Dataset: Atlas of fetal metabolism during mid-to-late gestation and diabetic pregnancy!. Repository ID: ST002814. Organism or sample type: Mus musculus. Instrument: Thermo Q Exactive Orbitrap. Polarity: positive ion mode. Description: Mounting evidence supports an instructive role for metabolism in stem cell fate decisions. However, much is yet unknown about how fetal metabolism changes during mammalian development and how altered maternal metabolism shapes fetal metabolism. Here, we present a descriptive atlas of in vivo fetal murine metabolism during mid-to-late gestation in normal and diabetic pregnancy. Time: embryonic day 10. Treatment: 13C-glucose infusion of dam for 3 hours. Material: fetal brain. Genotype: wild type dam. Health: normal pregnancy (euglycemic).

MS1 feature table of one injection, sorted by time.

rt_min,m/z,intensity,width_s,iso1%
4.55,204.1070,3.0e4,16,-
4.55,204.1466,2.3e4,16,-
4.55,89.1078,1.6e4,61,-
4.55,159.0276,1.4e4,20,-
4.55,267.1332,1.2e4,30,-
4.55,236.1237,1.1e4,20,-
4.61,132.0853,2.1e5,45,-
4.61,127.1230,1.5e5,19,-
4.61,146.0809,7.7e4,42,-
4.61,342.3106,6.7e4,26,24
4.61,132.0809,5.9e4,42,-
4.61,85.0281,5.7e4,20,-
4.61,132.1091,5.4e4,45,-
4.61,206.0505,4.0e4,36,-
4.61,122.0690,3.8e4,22,-
4.61,220.1004,3.8e4,33,-
4.61,87.1002,3.6e4,23,-
4.61,206.1390,2.8e4,20,-
4.61,277.1750,2.1e4,22,-
4.61,95.0607,1.5e4,36,-
4.61,325.1423,1.1e4,26,-
4.66,204.1984,2.1e5,29,14
4.66,132.0965,1.5e5,42,-
4.66,204.0917,1.5e5,29,-
4.66,219.0971,1.4e5,39,-
4.66,204.1127,1.3e5,26,-
4.66,204.1511,7.0e4,20,-
4.66,186.1599,6.2e4,19,-
4.66,205.1207,6.1e4,26,-
4.66,241.0789,5.5e4,39,-
4.66,102.0665,4.9e4,29,-
4.66,206.2090,4.6e4,23,-
4.66,204.0822,4.3e4,26,-
4.66,514.3109,4.2e4,32,-
4.66,201.1958,3.6e4,22,-
4.66,121.1069,3.4e4,19,-
4.66,206.0974,3.4e4,26,-
4.66,350.1911,3.1e4,33,-
4.66,259.1031,3.1e4,32,-
4.66,121.0579,2.9e4,13,-
4.66,161.0918,2.0e4,45,-
4.66,84.0812,1.8e4,32,-
4.66,444.2693,1.5e4,23,-
4.66,81.0452,1.2e4,32,-
4.72,132.0861,2.2e5,19,-
4.72,132.0977,1.3e5,39,-
4.72,134.1060,1.1e5,42,-
4.72,204.2024,9.5e4,39,-
4.72,132.0953,6.5e4,36,-
4.72,204.1098,5.4e4,26,-
4.72,132.1238,4.5e4,16,-
4.72,226.1069,1.7e4,109,-
4.72,345.1845,1.6e4,29,-
4.77,132.1191,2.0e5,35,-
4.77,130.0498,1.9e5,58,18
4.77,132.1070,1.6e5,42,-
4.77,204.1556,1.3e5,39,17
4.77,204.1333,1.2e5,26,-
4.77,190.0820,8.9e4,26,-
4.77,133.1076,6.5e4,36,-
4.77,118.1232,4.8e4,13,-
4.77,198.0870,4.3e4,39,-
4.77,145.0493,3.8e4,36,-
4.77,210.0789,3.1e4,45,-
4.77,107.9669,2.8e4,22,-
4.77,321.2013,2.4e4,19,-
4.77,677.2098,2.2e4,45,-
4.77,302.2066,1.8e4,36,-
4.77,416.2595,1.6e4,26,-
4.82,127.0612,5.3e4,29,-
4.82,119.1030,4.7e4,29,-
4.82,204.1607,4.4e4,26,-
4.82,128.0706,3.4e4,49,-
4.82,205.1190,3.0e4,42,-
4.82,320.1807,2.3e4,19,-
4.82,210.0869,2.2e4,35,-
4.82,394.1880,2.0e4,103,-
4.82,415.2102,1.7e4,128,-
4.82,299.1705,1.7e4,32,-
4.82,401.1938,1.5e4,16,-
4.82,325.1779,1.4e4,26,-
4.88,132.1412,2.0e5,16,-
4.88,235.1646,1.9e5,25,-
4.88,187.1074,8.1e4,35,-
4.88,209.0683,7.4e4,58,-
4.88,132.1222,5.4e4,45,-
4.88,141.0657,5.4e4,38,-
4.88,176.1392,5.4e4,32,-
4.88,222.1071,4.2e4,35,-
4.88,150.0316,3.7e4,26,-
4.88,319.0538,3.7e4,19,-
4.88,288.1910,3.0e4,32,-
4.88,166.0973,2.6e4,102,-
4.88,152.0704,2.4e4,42,-
4.88,169.1333,2.1e4,157,-
4.88,365.2061,2.1e4,255,-
4.88,747.2683,2.0e4,42,65
4.88,146.1648,1.8e4,22,-
4.88,221.1038,1.7e4,39,-
4.88,251.0538,1.5e4,77,-
4.88,405.1986,1.2e4,35,-
4.93,150.1061,1.9e5,29,-
4.93,150.0386,1.8e5,13,-
4.93,150.0087,1.8e5,26,-
4.93,150.0644,1.2e5,29,-
4.93,164.0916,6.8e4,80,-
4.93,676.2067,5.1e4,39,-
4.93,172.0400,5.0e4,22,-
4.93,102.0551,4.1e4,16,-
4.93,291.0691,3.4e4,25,-
4.93,127.0728,3.0e4,26,-
4.93,211.0685,2.8e4,22,-
4.93,416.0270,1.9e4,115,-
4.93,277.0941,1.3e4,64,-
4.98,104.0531,2.2e5,29,-
4.98,118.0695,2.1e5,29,-
4.98,118.0946,1.6e5,32,-
4.98,154.0719,7.8e4,32,-
4.98,388.1887,5.0e4,35,-
4.98,194.0220,4.3e4,19,-
4.98,176.1279,3.9e4,63,-
4.98,183.1013,1.5e4,16,-
5.03,118.1042,2.2e5,22,-
5.03,227.0786,1.7e5,16,-
5.03,150.1080,1.6e5,32,-
5.03,118.0502,1.5e5,29,-
5.03,150.0106,1.5e5,32,-
5.03,118.0790,1.4e5,26,16
5.03,150.0514,1.4e5,22,-
5.03,151.0577,1.1e5,29,-
5.03,269.0873,6.2e4,32,-
5.03,150.0493,5.2e4,19,-
5.03,150.0833,4.9e4,29,-
5.09,132.0650,1.6e5,16,-
5.09,150.0374,1.5e5,19,-
5.09,189.0867,1.5e5,35,11
5.09,141.0293,8.5e4,29,-
5.09,243.0527,7.1e4,16,-
5.09,146.0599,6.0e4,29,-
5.09,227.0633,4.7e4,26,-
5.09,102.0553,4.5e4,26,-
5.09,170.0420,3.6e4,22,-
5.09,159.0914,3.3e4,26,-
5.09,290.2682,1.9e4,230,-
5.09,205.0200,1.9e4,19,-
5.09,434.0375,1.8e4,42,-
5.09,310.1750,1.4e4,35,-
5.09,231.1432,1.2e4,26,-
5.14,150.0759,9.0e4,29,-
5.14,106.0501,7.2e4,26,-
5.14,155.0448,5.6e4,41,-
5.14,409.1856,4.9e4,16,-
5.14,392.1473,4.8e4,38,-
5.14,144.0806,4.2e4,22,-
5.14,119.0162,3.3e4,19,-
5.14,134.1588,2.9e4,19,-
5.14,134.1004,2.7e4,22,-
5.14,375.2016,2.2e4,16,-
5.14,159.0762,2.0e4,51,-
5.14,213.1593,1.8e4,47,-
5.14,170.0597,1.7e4,16,-
5.14,319.1141,1.3e4,19,-
5.20,201.0865,2.0e5,29,12
5.20,416.1841,1.4e5,26,20
5.20,217.1178,5.4e4,48,-
5.20,136.0425,3.7e4,22,-
5.20,456.1024,2.7e4,53,-
5.20,336.1760,2.1e4,19,-
5.20,141.1133,1.9e4,54,-
5.20,172.0601,1.9e4,25,-
5.20,761.5847,1.8e4,48,-
5.25,132.0655,1.8e5,22,-
5.25,205.0817,1.6e5,29,9
5.25,114.0551,1.6e5,29,-
5.25,342.2014,4.7e4,32,-
5.25,404.9841,3.0e4,41,-
5.25,134.0766,2.9e4,22,-
5.25,354.1317,2.8e4,19,-
5.25,410.1228,2.7e4,19,-
5.25,308.1446,2.3e4,16,-
5.25,226.1070,2.0e4,48,-
5.25,244.1900,1.4e4,32,-
5.25,170.1174,1.4e4,13,-
5.25,171.0529,1.2e4,38,-
5.30,212.1782,1.9e5,29,-
5.30,139.0500,1.7e5,32,-
5.30,212.1268,1.7e5,19,-
5.30,213.1229,1.5e5,80,-
5.30,201.1293,8.8e4,13,-
5.30,327.0072,6.8e4,44,-
5.30,212.0640,6.4e4,32,-
5.30,201.0815,6.0e4,16,-
5.30,184.0714,5.8e4,25,-
5.30,428.0797,5.7e4,16,-
5.30,382.1996,4.7e4,125,-
5.30,261.0841,3.8e4,19,-
5.30,101.0600,3.5e4,32,-
5.30,212.1201,2.8e4,32,-
5.30,264.0478,2.6e4,31,-
5.30,483.1183,2.0e4,13,-
